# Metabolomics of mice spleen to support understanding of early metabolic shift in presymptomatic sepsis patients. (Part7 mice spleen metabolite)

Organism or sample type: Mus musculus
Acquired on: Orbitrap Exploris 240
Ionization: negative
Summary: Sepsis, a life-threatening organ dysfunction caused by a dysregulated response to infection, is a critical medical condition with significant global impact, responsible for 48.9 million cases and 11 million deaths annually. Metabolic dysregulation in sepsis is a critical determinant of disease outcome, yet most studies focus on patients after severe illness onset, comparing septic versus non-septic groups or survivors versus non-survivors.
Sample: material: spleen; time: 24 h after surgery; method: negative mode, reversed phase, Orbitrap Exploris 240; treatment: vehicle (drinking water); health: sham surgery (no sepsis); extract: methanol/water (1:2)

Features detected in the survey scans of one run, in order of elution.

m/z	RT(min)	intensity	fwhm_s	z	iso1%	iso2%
259.105	1.23	2.5e5	5	-	-	-
366.109	1.23	2.1e5	5	-	-	-
383.101	1.23	1.7e5	3	-	-	-
369.121	1.23	1.6e5	3	-	-	-
346.011	1.23	1.5e5	3	-	-	-
113.024	1.23	1.2e5	7	-	-	-
253.050	1.23	1.2e5	3	-	-	-
152.996	1.23	1.2e5	3	-	-	-
161.046	1.23	1.2e5	6	-	-	-
71.014	1.23	1.2e5	8	-	-	-
268.105	1.23	1.1e5	6	-	-	-
322.083	1.23	1.1e5	2	-	-	-
319.984	1.23	8.1e4	3	-	-	-
143.035	1.23	7.4e4	5	-	-	-
75.009	1.23	7.3e4	5	-	-	-
315.081	1.23	7.1e4	3	-	-	-
253.979	1.23	6.6e4	3	-	-	-
203.937	1.23	6.1e4	3	-	-	-
240.969	1.23	5.9e4	3	-	-	-
201.981	1.23	5.7e4	3	-	-	-
217.048	1.24	4.0e5	5	-	-	-
235.942	1.24	1.7e5	4	-	-	-
219.046	1.24	1.3e5	5	-	-	-
224.804	1.24	1.0e5	3	-	-	-
118.993	1.24	7.7e4	23	-	-	-
237.939	1.24	5.9e4	3	-	-	-
275.054	1.25	3.5e5	3	-	-	-
260.137	1.25	3.4e5	3	-	-	-
283.105	1.25	1.5e5	3	-	-	-
239.077	1.25	1.2e5	3	-	-	-
427.126	1.25	1.1e5	3	-	-	-
277.051	1.25	1.1e5	2	-	-	-
339.110	1.25	9.2e4	3	-	-	-
288.132	1.25	8.3e4	3	-	-	-
187.038	1.25	6.0e4	3	-	-	-
120.012	1.26	3.8e5	2	-	-	-
397.116	1.26	2.6e5	3	-	-	-
101.024	1.26	1.6e5	7	-	-	-
353.070	1.26	1.3e5	3	-	-	-
244.877	1.26	1.2e5	4	-	-	-
246.874	1.26	1.0e5	4	-	-	-
385.147	1.26	8.8e4	3	-	-	-
293.944	1.26	8.8e4	2	-	-	-
415.157	1.26	8.6e4	3	-	-	-
260.941	1.26	8.4e4	2	-	-	-
256.050	1.26	6.6e4	5	-	-	-
219.937	1.26	6.0e4	3	-	-	-
209.067	1.28	4.3e5	4	-	-	-
308.099	1.28	3.1e5	3	1	12	-
230.126	1.28	2.9e5	3	-	-	-
247.041	1.28	2.9e5	3	-	-	-
194.103	1.28	2.4e5	3	-	-	-
119.035	1.28	2.3e5	6	-	-	-
88.040	1.28	1.6e5	3	-	-	-
300.076	1.28	1.2e5	2	-	-	-
159.078	1.28	1.1e5	2	-	-	-
287.148	1.28	1.0e5	3	-	-	-
155.874	1.29	2.8e5	4	-	-	-
157.872	1.29	2.1e5	4	-	-	-
157.845	1.29	7.1e4	4	-	-	-
277.973	1.29	7.0e4	4	-	-	-
303.921	1.30	3.9e5	3	-	-	-
350.071	1.30	3.4e5	3	1	11	-
267.945	1.30	3.1e5	3	-	-	-
305.918	1.30	2.5e5	3	-	-	-
236.078	1.30	2.4e5	3	-	-	-
116.035	1.30	1.3e5	3	-	-	-
269.942	1.30	1.1e5	3	-	-	-
299.074	1.30	9.4e4	3	-	-	-
174.088	1.30	8.1e4	3	-	-	-
297.955	1.30	7.7e4	3	-	-	-
339.898	1.30	7.4e4	3	-	-	-
164.039	1.30	6.6e4	2	-	-	-
331.946	1.30	6.4e4	4	-	-	-
341.895	1.30	6.2e4	2	-	-	-
158.847	1.30	5.8e4	3	-	-	-
164.836	1.31	3.1e5	4	-	-	-
215.869	1.31	2.5e5	3	-	-	-
197.808	1.31	1.8e5	3	-	-	-
333.932	1.31	1.6e5	3	-	-	-
195.811	1.31	1.5e5	3	-	-	-
217.866	1.31	1.5e5	3	-	-	-
207.045	1.31	1.5e5	3	-	-	-
207.837	1.31	1.4e5	3	-	-	-
127.870	1.31	1.3e5	3	-	-	-
205.840	1.31	1.1e5	3	-	-	-
255.822	1.31	1.1e5	3	-	-	-
257.819	1.31	1.1e5	3	-	-	-
219.846	1.31	9.9e4	3	-	-	-
335.929	1.31	9.7e4	3	-	-	-
329.948	1.31	9.6e4	3	-	-	-
199.805	1.31	8.6e4	3	-	-	-
187.861	1.31	8.0e4	3	-	-	-
293.013	1.31	8.0e4	3	-	-	-
293.971	1.31	7.8e4	3	-	-	-
214.997	1.31	7.2e4	3	-	-	-
185.845	1.31	6.8e4	5	-	-	-
189.858	1.31	6.1e4	3	-	-	-
161.850	1.31	5.6e4	3	-	-	-
163.847	1.31	5.6e4	7	-	-	-
257.072	1.32	3.2e5	3	1	11	-
275.908	1.32	2.8e5	5	-	-	-
202.084	1.32	2.3e5	3	-	-	-
237.934	1.32	1.9e5	3	-	-	-
247.963	1.32	9.6e4	3	-	-	-
239.931	1.32	6.5e4	3	-	-	-
195.045	1.32	6.3e4	2	-	-	-
344.948	1.32	6.3e4	4	-	-	-
308.971	1.32	5.6e4	3	-	-	-
260.089	1.33	4.8e5	6	1	9	-
396.163	1.33	1.9e5	2	-	-	-
220.083	1.33	1.9e5	3	-	-	-
366.152	1.33	1.3e5	2	-	-	-
149.046	1.33	9.0e4	4	-	-	-
269.927	1.33	8.5e4	4	-	-	-
301.935	1.33	8.0e4	4	-	-	-
110.985	1.34	4.5e5	3	-	-	-
102.949	1.34	2.8e5	5	-	-	-
274.919	1.34	2.1e5	3	-	-	-
377.049	1.34	1.7e5	2	-	-	-
345.864	1.34	1.6e5	3	-	-	-
347.861	1.34	1.4e5	3	-	-	-
414.014	1.34	1.3e5	3	-	-	-
266.088	1.34	1.3e5	3	-	-	-
283.939	1.34	1.2e5	4	-	-	-
299.937	1.34	1.2e5	4	-	-	-
279.945	1.34	1.2e5	3	-	-	-
284.947	1.34	1.1e5	3	-	-	-
152.996	1.34	9.8e4	3	-	-	-
263.961	1.34	9.5e4	3	-	-	-
310.896	1.34	9.3e4	3	-	-	-
423.963	1.34	8.4e4	3	-	-	-
254.986	1.34	8.0e4	3	-	-	-
384.072	1.34	7.4e4	3	-	-	-
276.916	1.34	7.1e4	2	-	-	-
316.025	1.34	6.1e4	6	-	-	-
262.105	1.35	4.9e5	3	1	11	11
368.059	1.35	3.6e5	3	1	14	-
313.881	1.35	8.0e4	4	-	-	-
274.152	1.36	1.9e5	3	-	-	-
348.859	1.36	1.5e5	10	-	-	-
157.037	1.36	1.5e5	3	-	-	-
170.833	1.36	6.5e4	9	-	-	-
215.905	1.38	2.0e5	3	-	-	-
136.863	1.38	1.9e5	8	-	-	-
288.132	1.38	1.7e5	3	-	-	-
339.838	1.38	1.4e5	10	1	18	30
217.902	1.38	1.3e5	3	-	-	-
179.928	1.38	1.3e5	3	-	-	-
274.070	1.38	1.1e5	3	-	-	-
289.116	1.38	1.1e5	3	-	-	-
189.957	1.38	9.7e4	3	-	-	-
170.871	1.38	9.1e4	5	-	-	-
128.878	1.38	8.5e4	6	-	-	-
270.121	1.38	8.5e4	3	-	-	-
238.093	1.38	7.8e4	3	-	-	-
105.019	1.39	4.2e5	3	-	-	-
215.160	1.39	3.8e5	3	-	-	-
313.953	1.39	2.4e5	3	-	-	-
152.120	1.39	1.8e5	3	-	-	-
315.950	1.39	1.7e5	3	-	-	-
323.982	1.39	1.3e5	3	-	-	-
126.881	1.39	1.3e5	5	-	-	-
180.974	1.39	9.3e4	7	-	-	-
183.848	1.39	8.8e4	6	-	-	-
334.011	1.39	8.4e4	2	-	-	-
166.029	1.39	7.5e4	3	-	-	-
172.868	1.39	6.5e4	6	-	-	-
278.984	1.39	5.6e4	2	-	-	-
206.104	1.40	3.7e5	3	-	-	-
146.082	1.40	2.2e5	3	-	-	-
136.910	1.40	7.4e4	5	-	-	-
349.868	1.40	6.5e4	7	-	-	-
215.067	1.41	1.9e5	3	1	8	-
225.897	1.42	3.8e5	7	-	-	-
135.902	1.42	3.1e5	7	-	-	-
125.873	1.42	2.5e5	6	-	-	-
304.870	1.42	1.7e5	10	-	-	-
227.895	1.42	1.6e5	5	-	-	-
205.840	1.42	1.2e5	5	-	-	-
137.899	1.42	1.1e5	7	-	-	-
197.902	1.42	1.0e5	7	-	-	-
259.023	1.42	8.4e4	5	-	-	-
221.843	1.42	6.6e4	7	-	-	-
343.995	1.43	1.7e5	4	1	11	-
131.046	1.43	9.3e4	5	-	-	-
321.966	1.43	7.8e4	3	-	-	-
225.055	1.43	6.1e4	3	-	-	-
285.989	1.43	5.6e4	3	-	-	-
389.168	1.44	2.8e5	3	1	18	-
243.062	1.44	1.2e5	3	-	-	-
345.178	1.44	5.8e4	3	-	-	-
283.942	1.45	2.0e5	4	-	-	-
408.051	1.45	1.7e5	3	-	-	-
285.940	1.45	1.2e5	3	-	-	-
257.995	1.45	9.2e4	3	-	-	-
207.045	1.45	9.2e4	3	-	-	-
276.114	1.45	8.8e4	3	-	-	-
168.030	1.45	7.6e4	3	-	-	-
418.080	1.45	7.5e4	3	-	-	-
